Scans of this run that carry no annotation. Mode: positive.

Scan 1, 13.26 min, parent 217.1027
(52.9460;38)
(57.0678;49)
(61.0265;22)
(84.0866;26)
(84.9561;52)
(87.0138;36)
(91.0547;14)
(96.9390;22)
(96.9607;65)
(110.9756;65)
(114.9697;89)
(121.0777;46)
(121.0998;46)
(122.9765;26)
(124.9673;41)
(126.9721;21)
(131.0056;36)
(131.0904;15)
(133.9739;24)
(135.0826;66)
(149.0622;17)
(156.0980;42)
(161.0958;26)
(175.0955;37)
(176.1153;57)
(176.1460;79)
(205.1201;34)
(217.1040;100)

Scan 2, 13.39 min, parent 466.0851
(353.0560;5)
(381.0507;31)
(382.0527;5)
(398.0536;2)
(421.0691;96)
(422.0709;26)
(423.0710;5)
(449.0634;9)
(450.0681;4)
(466.0909;100)

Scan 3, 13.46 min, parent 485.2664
(59.0589;1)
(95.0602;1)
(98.0719;21)
(127.0982;2)
(137.0818;1)
(184.1351;3)
(185.1644;1)
(213.1333;1)
(242.1091;2)
(271.1283;1)
(274.1509;4)
(322.2207;2)
(338.2176;5)
(366.2117;4)
(367.2462;2)
(384.2244;35)
(385.2276;6)
(385.2538;6)
(386.2298;2)
(387.2773;1)
(423.2728;1)
(424.2719;2)
(439.2662;3)
(441.2398;1)
(467.2608;5)
(468.2600;2)
(483.0963;1)
(485.2712;100)

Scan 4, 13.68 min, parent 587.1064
(168.1024;8)
(177.0990;4)
(190.0849;3)
(231.1104;7)
(247.1048;3)
(289.1150;2)
(330.0110;2)
(347.9844;8)
(350.9825;4)
(351.9809;3)
(362.0042;2)
(362.9976;1)
(369.1896;2)
(374.2064;1)
(380.0109;1)
(386.0125;2)
(389.0124;21)
(390.0147;3)
(391.0099;19)
(392.0119;22)
(393.0116;20)
(405.0067;5)
(407.0164;2)
(408.0064;4)
(429.2073;4)
(569.0964;3)
(573.0972;2)
(587.1127;100)

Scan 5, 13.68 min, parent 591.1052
(69.0702;1)
(168.1030;5)
(190.0840;4)
(209.1294;2)
(231.1109;7)
(232.1138;1)
(247.1044;1)
(350.9872;2)
(351.9857;4)
(352.9888;2)
(353.9857;6)
(369.1919;1)
(374.2062;2)
(381.0105;1)
(387.1960;1)
(392.0106;2)
(393.0107;21)
(394.0130;9)
(395.0110;29)
(396.0146;3)
(397.0119;5)
(409.0027;3)
(410.0111;1)
(411.0048;3)
(429.2100;3)
(574.1044;2)
(575.1019;2)
(591.1118;100)

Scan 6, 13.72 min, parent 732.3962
(98.0715;1)
(598.3672;1)
(626.3614;4)
(627.3649;1)
(704.4103;1)
(714.3995;1)
(715.3933;1)
(732.4048;100)

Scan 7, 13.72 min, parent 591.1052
(165.1015;1)
(168.1033;3)
(190.0848;4)
(231.1109;7)
(247.1055;2)
(289.1159;1)
(328.0010;2)
(351.9843;4)
(352.9864;3)
(353.9849;7)
(369.1894;2)
(374.2046;2)
(390.0121;1)
(392.0138;5)
(393.0109;17)
(394.0125;14)
(395.0110;32)
(396.0162;4)
(397.0126;7)
(409.0060;2)
(410.0070;2)
(411.0063;3)
(411.1977;2)
(429.2094;3)
(534.0738;1)
(574.0974;2)
(575.1038;2)
(591.1116;100)

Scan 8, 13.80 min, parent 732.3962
(259.1421;1)
(438.2531;1)
(470.2518;1)
(582.3426;1)
(617.1924;1)
(618.3228;1)
(622.3862;1)
(626.3602;4)
(627.3671;1)
(629.3752;1)
(640.3492;1)
(688.3762;1)
(704.4146;1)
(714.3952;1)
(715.3958;1)
(716.4061;1)
(732.4050;100)

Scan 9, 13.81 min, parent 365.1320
(70.0297;7)
(98.0699;14)
(120.0459;7)
(142.0852;7)
(152.0906;11)
(158.1000;5)
(160.1101;6)
(197.1926;6)
(216.1012;8)
(236.8562;10)
(239.0266;9)
(240.1059;5)
(243.0998;7)
(260.1169;10)
(263.0968;10)
(281.1069;6)
(281.8743;6)
(285.1259;5)
(289.0501;8)
(291.1753;5)
(299.9767;10)
(301.1402;12)
(323.0981;5)
(324.1907;5)
(327.0404;12)
(327.1100;5)
(351.2012;6)
(365.1367;100)

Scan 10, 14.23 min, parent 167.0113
(65.0367;9)
(69.0724;6)
(72.0779;6)
(79.0548;4)
(81.0711;4)
(84.9597;100)
(85.9465;5)
(86.0202;6)
(86.0939;10)
(87.0455;7)
(88.9819;5)
(92.0481;26)
(93.0577;17)
(95.9408;22)
(97.0784;4)
(98.9845;24)
(102.9687;14)
(105.0056;2)
(109.0306;7)
(109.0684;2)
(124.0992;6)
(127.0575;11)
(128.0260;45)
(128.1080;14)
(130.0204;5)
(149.0959;13)
(155.1788;4)

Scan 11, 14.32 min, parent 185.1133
(58.9393;37)
(62.9296;24)
(66.0045;14)
(71.0843;38)
(75.0255;39)
(84.9601;100)
(85.0128;18)
(85.0319;5)
(89.9398;14)
(95.0861;44)
(103.9556;48)
(111.0921;5)
(128.0600;7)
(130.0089;40)
(141.0690;4)
(143.0632;10)
(162.0764;16)
(170.1112;70)

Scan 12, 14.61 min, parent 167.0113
(52.9409;3)
(53.0367;17)
(58.0669;6)
(68.9834;2)
(70.9408;6)
(78.9948;10)
(80.9734;6)
(84.0435;27)
(84.9597;100)
(86.0182;12)
(88.9530;11)
(88.9818;20)
(92.0498;26)
(93.0557;11)
(93.0708;5)
(94.0408;6)
(95.0491;6)
(96.0774;2)
(96.9635;6)
(110.0164;5)
(111.0907;9)
(123.0895;7)
(128.0258;8)
(129.0212;8)
(130.0086;10)

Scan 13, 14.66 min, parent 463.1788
(140.0676;1)
(192.9442;1)
(194.9563;1)
(283.1258;1)
(287.1368;2)
(299.0371;1)
(337.0035;1)
(379.1103;1)
(396.8470;1)
(445.1980;1)
(446.1760;1)
(447.3294;1)
(448.1653;1)
(448.2201;1)
(463.1843;100)

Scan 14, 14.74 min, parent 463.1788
(81.0698;2)
(101.0590;3)
(112.1093;3)
(120.0854;1)
(124.0540;2)
(128.0689;5)
(161.1276;5)
(167.0730;5)
(177.0519;1)
(183.1142;4)
(195.1014;6)
(201.1243;2)
(210.1506;6)
(233.2840;2)
(254.9979;10)
(317.0111;2)
(327.1037;1)
(348.1772;22)
(348.1954;11)
(349.1882;4)
(357.9117;7)
(378.0343;2)
(381.0528;2)
(405.2016;3)
(418.0983;2)
(446.1241;3)
(448.1571;3)
(463.1841;100)

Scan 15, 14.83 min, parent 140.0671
(56.9640;62)
(60.9866;38)
(70.0142;12)
(73.0844;2)
(77.0396;3)
(78.9979;5)
(79.0168;6)
(80.9453;3)
(80.9741;17)
(88.0237;4)
(88.9918;5)
(91.0549;4)
(96.0779;7)
(98.9846;100)
(99.0566;3)
(100.1126;8)
(102.0136;12)
(117.0691;3)
(120.0223;5)
(140.0692;5)

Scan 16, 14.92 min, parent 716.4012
(98.0720;3)
(107.9656;3)
(127.0965;1)
(140.0690;6)
(158.9626;3)
(186.0919;1)
(330.1117;2)
(365.1409;1)
(401.2129;1)
(423.2338;3)
(431.9508;1)
(495.2821;1)
(508.9662;2)
(563.6750;2)
(574.8907;1)
(579.7328;1)
(602.3544;1)
(617.3353;1)
(649.2246;1)
(672.3218;2)
(673.3959;3)
(674.3929;1)
(688.4100;3)
(689.4067;1)
(690.4145;2)
(698.4852;1)
(714.5639;1)
(716.4082;100)

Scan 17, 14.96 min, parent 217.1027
(55.0548;8)
(55.9330;18)
(79.0533;6)
(83.0487;4)
(91.0516;8)
(96.9626;7)
(100.0745;5)
(116.9760;6)
(129.0686;5)
(130.0086;8)
(137.0946;5)
(137.9837;15)
(139.0076;7)
(148.0200;4)
(148.0761;10)
(162.0887;8)
(163.0760;5)
(176.0697;26)
(177.0728;9)
(188.0654;7)
(189.1027;96)
(190.0840;12)
(191.1096;7)
(191.1431;6)
(201.1007;8)
(201.1394;13)
(203.0804;8)
(217.1004;100)

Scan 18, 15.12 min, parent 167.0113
(55.0567;3)
(57.9352;7)
(78.9977;6)
(80.9734;5)
(84.9369;12)
(84.9600;87)
(86.0185;5)
(88.9812;100)
(91.0363;14)
(92.0480;29)
(98.9836;38)
(109.0793;3)
(124.0834;11)
(125.9845;5)
(128.0252;16)
(129.0316;15)
(130.0048;2)
(153.0684;7)

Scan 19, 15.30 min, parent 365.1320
(70.0643;8)
(74.0578;17)
(84.0801;15)
(86.0982;17)
(88.0584;13)
(89.0581;14)
(128.1044;12)
(131.0315;9)
(145.0882;10)
(146.0934;5)
(183.0771;5)
(201.1247;6)
(203.0538;10)
(214.9179;5)
(222.9788;8)
(223.8770;6)
(235.1833;9)
(243.1004;19)
(252.1233;5)
(253.1231;7)
(261.0934;10)
(300.2821;10)
(306.0542;8)
(310.1099;9)
(312.1128;12)
(325.1816;5)
(351.1758;5)
(365.1357;100)

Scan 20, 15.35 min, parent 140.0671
(56.9646;62)
(60.9853;14)
(61.0072;22)
(70.0128;18)
(72.0808;3)
(78.9949;2)
(79.0167;13)
(79.0271;3)
(80.9733;26)
(84.0725;3)
(88.0226;10)
(96.0789;8)
(97.0650;3)
(97.0824;10)
(98.9846;100)
(100.1132;5)
(102.0130;10)
(103.0565;2)
(112.0197;2)
(116.9944;3)
(140.0690;3)

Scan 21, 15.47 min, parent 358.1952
(57.0314;6)
(58.0642;7)
(80.9462;7)
(105.0345;9)
(120.0485;25)
(132.0792;9)
(139.0728;9)
(146.0640;13)
(151.0731;100)
(163.0759;24)
(164.0796;7)
(169.8457;8)
(180.0876;19)
(183.0309;9)
(183.0677;8)
(184.0277;7)
(185.1172;7)
(189.1413;13)
(189.1606;8)
(223.1309;73)
(224.1354;31)
(238.0162;6)
(256.8836;9)
(286.1421;95)
(287.1438;25)
(319.1539;6)
(332.1937;10)
(358.1959;28)

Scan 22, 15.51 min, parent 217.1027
(55.9348;5)
(56.9632;15)
(73.0259;19)
(81.1104;8)
(87.0012;29)
(93.9738;8)
(96.9602;33)
(101.0599;4)
(102.1044;9)
(116.9772;4)
(123.1183;9)
(124.9662;16)
(127.0402;15)
(130.0086;13)
(134.9539;7)
(135.0452;5)
(136.0757;7)
(145.0964;15)
(149.1043;5)
(150.0513;7)
(162.1012;11)
(175.0750;6)
(177.1251;15)
(192.1149;11)
(204.0569;4)
(205.0704;4)
(205.1241;26)
(217.1046;100)

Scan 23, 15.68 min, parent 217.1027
(55.9322;6)
(77.0257;7)
(79.0563;6)
(81.0667;11)
(84.9596;10)
(93.9750;11)
(96.9601;12)
(105.0727;6)
(114.9729;12)
(126.9681;5)
(129.0683;11)
(133.1011;5)
(135.1218;3)
(148.0152;3)
(156.0112;7)
(170.1070;5)
(178.1321;1)
(189.0940;5)
(201.0943;9)
(202.1220;1)
(205.1199;6)
(217.1044;100)

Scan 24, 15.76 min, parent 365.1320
(59.0504;8)
(86.0961;7)
(126.1009;11)
(149.1085;11)
(166.0150;7)
(166.0301;11)
(173.0002;18)
(183.1752;20)
(196.1020;7)
(223.1796;5)
(239.1757;8)
(243.0995;8)
(243.2885;8)
(244.1073;10)
(251.0703;9)
(253.9155;6)
(259.7932;5)
(275.1631;6)
(295.1049;7)
(298.1012;8)
(310.1065;13)
(321.0920;6)
(321.2340;4)
(322.2055;4)
(323.2326;5)
(325.3677;8)
(327.1659;5)
(365.1372;100)

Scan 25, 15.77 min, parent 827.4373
(407.1791;1)
(462.1833;1)
(502.3162;1)
(570.8203;1)
(584.2360;1)
(601.2945;2)
(604.7578;1)
(634.2052;1)
(656.1281;1)
(739.5638;3)
(742.9772;1)
(761.3016;1)
(810.4049;1)
(822.3358;1)
(827.4449;100)

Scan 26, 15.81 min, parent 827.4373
(107.9666;2)
(192.8289;3)
(221.1304;2)
(423.8495;5)
(431.8574;6)
(527.1500;6)
(574.7749;4)
(592.7136;3)
(611.8340;2)
(626.0391;7)
(637.6398;4)
(660.4738;2)
(697.8758;3)
(698.4214;4)
(711.3618;2)
(716.6984;3)
(727.2997;6)
(744.6365;4)
(745.1747;3)
(761.2841;10)
(762.3077;4)
(765.8390;3)
(776.1262;1)
(807.4656;3)
(811.4395;2)
(824.2617;1)
(824.6986;2)
(827.4454;100)

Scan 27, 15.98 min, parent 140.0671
(55.0542;4)
(56.0558;5)
(56.9641;89)
(59.0058;3)
(60.0433;14)
(60.9863;85)
(61.0067;11)
(62.9629;8)
(74.0962;3)
(78.9953;4)
(79.0169;17)
(80.9734;67)
(88.0232;16)
(96.0791;8)
(98.9607;12)
(98.9848;100)
(100.0781;4)
(100.1120;27)
(100.9894;6)
(102.0149;14)
(102.1287;5)
(103.0530;2)
(115.0940;3)
(120.0198;4)
(122.0940;5)

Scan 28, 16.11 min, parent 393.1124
(86.0972;3)
(96.0802;4)
(111.1178;3)
(207.9865;3)
(236.1388;5)
(247.1316;2)
(264.1295;6)
(311.0877;2)
(313.9108;2)
(314.0759;4)
(321.0724;100)
(322.0755;27)
(323.0782;5)
(335.9773;3)
(352.3913;3)
(355.1468;3)
(393.1173;36)

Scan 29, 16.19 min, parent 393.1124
(56.0541;7)
(98.0723;13)
(101.1173;21)
(138.1289;7)
(159.0316;19)
(162.0539;9)
(197.0913;7)
(210.0858;7)
(219.0578;10)
(249.0757;5)
(253.0575;5)
(263.0186;4)
(275.0606;3)
(275.1409;8)
(275.2169;7)
(306.0603;3)
(312.9644;6)
(314.1497;3)
(319.1570;2)
(321.0734;100)
(322.0743;15)
(323.0792;10)
(334.1582;4)
(337.1711;5)
(342.1081;4)
(375.1943;8)
(393.1141;10)

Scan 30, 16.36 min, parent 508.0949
(129.0544;2)
(137.0785;2)
(140.0693;3)
(224.1300;2)
(242.0556;5)
(255.1163;5)
(326.8850;3)
(338.0448;2)
(341.7815;2)
(352.0511;9)
(355.0597;2)
(361.2284;2)
(395.0646;13)
(396.0695;7)
(397.0734;4)
(407.0959;2)
(440.0641;3)
(441.0654;3)
(448.9919;5)
(463.0784;59)
(464.0837;13)
(464.9063;2)
(465.0803;5)
(491.0754;10)
(492.0745;4)
(493.0635;7)
(495.3367;3)
(508.1013;100)

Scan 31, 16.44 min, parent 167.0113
(57.0696;2)
(65.0368;6)
(70.0645;4)
(78.9957;8)
(84.9368;6)
(84.9598;37)
(85.9629;14)
(92.0501;15)
(93.0561;14)
(98.9844;17)
(99.9884;12)
(100.9315;3)
(102.0135;5)
(105.0700;2)
(109.0109;5)
(109.9586;2)
(126.9809;2)
(127.0422;3)
(128.0263;100)
(129.0292;6)
(129.0685;5)
(130.0228;8)
(135.0104;6)

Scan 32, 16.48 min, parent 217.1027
(52.0039;4)
(53.9365;7)
(56.9425;1)
(73.9446;5)
(81.9500;9)
(85.9626;5)
(92.9513;7)
(96.9597;28)
(97.9627;3)
(103.0533;9)
(105.0674;5)
(107.0851;8)
(114.9731;4)
(120.0820;12)
(121.0980;3)
(124.9740;2)
(127.0771;2)
(138.1247;8)
(146.0612;10)
(148.0175;9)
(174.0969;4)
(179.9848;4)
(180.0915;6)
(190.0985;5)
(193.0865;6)
(205.1245;7)
(205.1796;3)
(217.1045;100)

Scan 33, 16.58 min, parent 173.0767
(55.9969;29)
(104.0062;40)
(105.0700;60)
(116.9789;33)
(118.0662;100)
(118.0848;89)
(128.9860;51)
(141.0735;21)

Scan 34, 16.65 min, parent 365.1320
(59.0589;5)
(72.0809;3)
(84.9592;26)
(98.9848;14)
(101.0591;8)
(112.1222;2)
(123.0801;12)
(155.0542;2)
(163.1497;4)
(173.0461;10)
(188.0685;8)
(197.0575;6)
(197.9021;2)
(203.1052;11)
(214.1520;3)
(219.0730;6)
(227.0594;11)
(229.9340;3)
(238.1135;15)
(238.2815;2)
(243.0955;10)
(265.1073;2)
(266.1966;3)
(272.0877;16)
(281.0694;3)
(285.8913;3)
(347.1643;5)
(365.1360;100)

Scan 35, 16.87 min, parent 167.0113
(60.9850;7)
(67.9339;4)
(84.9594;34)
(85.9627;4)
(86.0636;2)
(87.9437;13)
(88.9811;7)
(92.0498;61)
(93.0590;3)
(98.9815;2)
(110.0710;3)
(128.0265;100)
(129.0294;5)
(130.0232;10)
(153.0686;3)

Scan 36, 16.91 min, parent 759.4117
(570.3259;1)
(595.1899;1)
(617.3021;1)
(754.4609;1)
(759.4208;100)

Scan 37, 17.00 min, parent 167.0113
(65.0375;17)
(66.0195;3)
(67.9338;4)
(78.9970;3)
(79.0514;6)
(84.9595;19)
(86.0146;7)
(86.9555;3)
(92.0501;24)
(93.0579;5)
(98.9825;7)
(100.0746;6)
(107.0814;3)
(109.1011;3)
(112.0782;3)
(121.0749;3)
(123.0876;3)
(125.9640;4)
(127.9672;4)
(128.0261;100)
(128.1080;5)
(130.0208;9)
(137.9648;8)

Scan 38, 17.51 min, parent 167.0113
(55.0516;3)
(65.0390;4)
(78.9977;3)
(84.9597;12)
(86.0171;3)
(92.0500;34)
(93.0554;8)
(98.9829;4)
(99.0884;6)
(128.0264;100)
(128.1081;2)
(129.0300;5)
(130.0244;16)
(152.0660;2)

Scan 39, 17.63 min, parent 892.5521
(88.0746;2)
(153.0685;1)
(184.2014;1)
(231.1768;1)
(418.8700;1)
(477.2787;1)
(562.3651;1)
(594.6777;1)
(692.7884;1)
(751.4913;1)
(864.5674;1)
(892.5629;100)

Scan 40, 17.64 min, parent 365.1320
(59.0589;19)
(69.0681;58)
(74.0963;83)
(83.0109;28)
(85.0644;46)
(86.0590;64)
(95.0846;75)
(98.0722;23)
(99.0785;32)
(102.1252;74)
(103.0746;25)
(106.0680;13)
(120.0907;21)
(161.0826;39)
(163.1141;100)
(175.1072;46)
(219.8590;13)
(221.0337;20)
(221.0831;92)
(238.9516;24)
(243.1613;47)
(247.1077;76)
(258.9401;38)
(291.1167;34)
(293.1476;23)
(293.1852;26)
(293.2260;30)
(325.1565;40)

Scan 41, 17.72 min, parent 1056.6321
(127.0850;3)
(199.1440;2)
(298.2130;3)
(350.2240;3)
(371.2637;4)
(399.2546;4)
(470.2965;2)
(541.3723;2)
(557.3652;7)
(564.6620;2)
(581.3474;2)
(658.4146;11)
(680.4114;4)
(684.4105;3)
(698.4243;11)
(700.4222;4)
(702.4380;2)
(758.4817;3)
(779.4736;2)
(797.4903;7)
(798.4962;2)
(868.5278;4)
(869.5251;3)
(949.5885;5)
(967.5927;10)
(968.5996;4)
(1038.6328;4)
(1056.6434;100)

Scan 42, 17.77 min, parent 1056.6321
(144.0848;3)
(300.1683;3)
(357.1927;3)
(363.1451;5)
(465.2423;4)
(482.2746;2)
(538.2964;3)
(557.1002;3)
(557.3644;10)
(658.4067;6)
(682.4376;3)
(698.4268;6)
(699.4265;5)
(779.4787;3)
(792.4709;4)
(792.5275;3)
(797.4944;3)
(798.4362;2)
(798.4923;6)
(868.5256;8)
(869.5258;3)
(894.2941;4)
(923.5309;3)
(925.0375;3)
(967.5930;3)
(968.5999;5)
(969.6024;5)
(1056.6447;100)

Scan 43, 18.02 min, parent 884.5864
(72.0808;2)
(84.0823;2)
(129.1037;2)
(228.1704;5)
(229.1748;2)
(261.1558;3)
(284.1977;6)
(360.2235;3)
(369.2866;2)
(404.8397;2)
(446.2857;2)
(465.3467;2)
(525.3754;3)
(547.9632;2)
(553.3452;2)
(579.4222;1)
(587.4325;1)
(615.4230;2)
(640.4191;2)
(669.1823;1)
(672.4406;2)
(687.4575;1)
(728.5108;1)
(741.2641;2)
(756.5054;2)
(816.3734;2)
(866.5908;2)
(884.5961;100)

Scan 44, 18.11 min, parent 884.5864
(84.0819;3)
(129.1022;3)
(133.1017;2)
(213.1603;1)
(224.1337;2)
(242.1844;1)
(247.1425;2)
(261.1603;2)
(341.2512;2)
(355.2682;2)
(369.2893;2)
(384.2684;2)
(474.3155;2)
(530.3309;3)
(541.3721;1)
(544.3468;1)
(545.3565;1)
(599.0930;1)
(601.4012;2)
(624.4498;3)
(672.4362;3)
(736.2002;2)
(756.4976;2)
(771.5125;2)
(801.4952;1)
(814.5536;1)
(856.5887;3)
(884.5958;100)

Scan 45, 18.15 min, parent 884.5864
(62.9681;1)
(84.0794;2)
(130.1072;1)
(230.1742;2)
(238.1600;2)
(242.1844;2)
(255.1676;2)
(298.2130;2)
(369.2865;1)
(399.2321;2)
(496.3478;2)
(512.3593;2)
(544.3436;2)
(546.9301;2)
(558.3694;1)
(602.4062;2)
(610.4415;1)
(615.4253;2)
(712.4841;1)
(756.4969;3)
(758.5110;2)
(771.5138;2)
(785.5173;1)
(856.5971;3)
(857.5988;2)
(858.6069;2)
(866.5821;3)
(884.5955;100)

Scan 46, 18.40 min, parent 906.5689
(102.1269;2)
(120.0424;1)
(140.0692;1)
(149.1295;1)
(209.0795;2)
(259.9207;1)
(272.0869;1)
(287.1775;1)
(363.0815;2)
(367.1386;1)
(383.9583;1)
(403.2275;1)
(413.1226;1)
(497.9625;1)
(583.9102;1)
(585.9341;1)
(602.3206;1)
(674.7109;1)
(694.4259;1)
(744.4290;1)
(808.7062;1)
(808.7725;1)
(878.5829;2)
(879.5787;1)
(904.1814;1)
(906.5776;100)

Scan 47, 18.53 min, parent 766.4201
(133.0851;2)
(153.0085;1)
(153.9935;2)
(168.0083;2)
(170.0150;2)
(186.0215;3)
(210.0449;1)
(226.9461;1)
(241.0629;1)
(295.0998;2)
(361.9507;2)
(369.2213;1)
(391.0006;2)
(451.2202;1)
(454.1443;2)
(466.2122;1)
(467.2145;3)
(484.2137;1)
(490.0804;1)
(506.2435;2)
(554.2464;1)
(566.3057;3)
(567.3180;3)
(648.3179;3)
(649.3197;2)
(699.2953;2)
(749.4067;2)
(766.4279;100)

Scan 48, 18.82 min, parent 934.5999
(120.0473;1)
(906.6193;1)
(934.6093;100)

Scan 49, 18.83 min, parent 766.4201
(71.0485;2)
(86.0959;2)
(167.0327;2)
(208.0311;1)
(209.0394;2)
(211.0283;1)
(211.0534;2)
(213.0669;2)
(225.0063;2)
(347.1057;1)
(349.1891;2)
(365.1476;1)
(406.9880;2)
(421.2131;2)
(451.2068;2)
(474.1873;1)
(479.1233;2)
(549.2905;1)
(565.9083;1)
(566.3121;4)
(567.3104;2)
(621.3192;1)
(648.3149;4)
(649.3275;4)
(666.3253;4)
(667.3488;2)
(748.4236;2)
(766.4280;100)

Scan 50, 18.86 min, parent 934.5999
(906.6096;1)
(934.6096;100)

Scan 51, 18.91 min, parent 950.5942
(405.2791;1)
(950.6042;100)

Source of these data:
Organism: Streptomyces sp.
Preparation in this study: Extracts of broth and mycelium from cultures in medium A and GYM, some with XAD resin; Agilent 6550 Q-TOF LC-MS; data converted to mzXML.
Sample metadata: strain: CBMAI 2043; material: culture broth
Data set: Endophytic Streptomyces sp. CBMAI 2043
MassIVE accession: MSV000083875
